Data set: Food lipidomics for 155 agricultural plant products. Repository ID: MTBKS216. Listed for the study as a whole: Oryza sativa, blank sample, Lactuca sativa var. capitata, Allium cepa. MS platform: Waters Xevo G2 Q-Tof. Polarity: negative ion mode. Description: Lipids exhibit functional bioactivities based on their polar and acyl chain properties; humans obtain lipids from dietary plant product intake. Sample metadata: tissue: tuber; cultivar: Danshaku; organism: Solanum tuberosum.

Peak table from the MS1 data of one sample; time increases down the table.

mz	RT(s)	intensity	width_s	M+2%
141.864	2	6.5e2	2	-
109.036	5	5.2e2	3	-
195.810	7	5.4e2	3	-
219.846	10	7.4e2	3	-
176.843	13	1.0e3	6	-
404.103	14	5.7e2	3	-
146.965	14	1.2e3	3	-
896.501	14	2.9e3	4	19
912.496	14	1.5e3	3	48
387.112	15	5.5e2	2	-
341.108	16	4.3e3	4	-
112.987	16	2.0e3	3	-
111.008	16	5.5e2	1	-
180.065	16	1.5e3	4	-
179.054	16	1.1e3	2	-
148.044	16	6.0e2	1	-
131.047	17	1.2e3	3	-
164.071	17	1.1e3	3	-
142.998	17	4.7e3	3	-
203.081	17	2.2e3	4	-
131.045	17	1.9e3	3	-
145.060	17	9.4e2	4	-
897.500	17	7.9e2	2	-
173.009	17	4.8e3	4	-
367.102	17	6.3e2	3	-
216.023	18	7.5e2	3	-
208.983	18	5.7e2	1	-
473.161	18	5.3e2	2	-
404.102	19	7.9e2	3	-
178.842	19	2.0e3	7	-
180.839	21	9.8e2	6	-
176.840	21	8.6e2	3	-
219.846	21	7.4e2	3	-
134.863	24	6.5e2	2	-
180.921	24	1.1e3	2	-
132.867	24	6.7e2	3	-
206.974	24	6.0e2	2	-
178.978	25	6.9e2	2	-
134.866	25	5.3e2	4	-
210.952	25	6.1e2	5	-
221.842	28	6.9e2	3	-
197.804	28	6.1e2	2	-
329.230	30	8.7e2	3	-
221.845	31	6.9e2	4	-
329.234	31	8.2e2	7	-
187.863	31	5.1e2	2	-
221.841	32	5.5e2	2	-
180.839	32	5.5e2	4	-
219.846	34	1.3e3	4	-
197.808	34	7.4e2	1	-
109.039	35	5.7e2	2	-
195.810	36	5.8e2	3	-
221.845	39	5.5e2	6	-
109.037	40	5.3e2	3	-
210.948	42	5.3e2	2	-
176.839	43	7.4e2	2	-
109.039	44	5.4e2	2	-
197.804	45	5.1e2	3	-
160.840	46	5.0e2	2	-
221.845	47	7.1e2	3	-
180.839	47	7.3e2	6	-
221.840	47	6.4e2	10	-
197.807	48	5.2e2	2	-
178.841	52	1.8e3	22	-
221.843	53	8.4e2	3	-
176.843	54	1.2e3	3	-
109.043	56	6.0e2	2	-
221.841	57	7.8e2	4	-
197.806	57	7.1e2	1	-
180.839	58	8.7e2	5	-
176.842	61	1.1e3	8	-
206.972	62	5.0e2	3	-
195.812	62	5.4e2	4	-
257.820	62	5.7e2	1	-
311.226	64	5.4e2	1	-
197.809	65	5.7e2	9	-
176.841	66	9.0e2	2	-
160.841	66	5.6e2	2	-
320.717	68	5.3e2	6	-
221.841	68	1.2e3	3	-
221.843	70	9.1e2	3	-
195.812	70	5.2e2	5	-
197.808	71	7.4e2	5	-
180.840	71	6.9e2	8	-
180.839	73	9.2e2	2	-
219.848	77	1.1e3	6	-
197.806	79	6.1e2	3	-
219.844	82	1.0e3	3	-
221.843	87	7.8e2	10	-
109.041	88	7.3e2	3	-
320.713	88	5.2e2	2	-
295.229	89	1.3e3	5	-
293.213	90	9.0e2	5	-
322.715	90	6.1e2	4	-
100.933	91	6.2e2	4	-
176.845	93	1.0e3	4	-
197.807	93	6.0e2	2	-
100.933	95	8.4e2	1	-
219.846	95	1.0e3	16	-
197.808	97	5.1e2	5	-
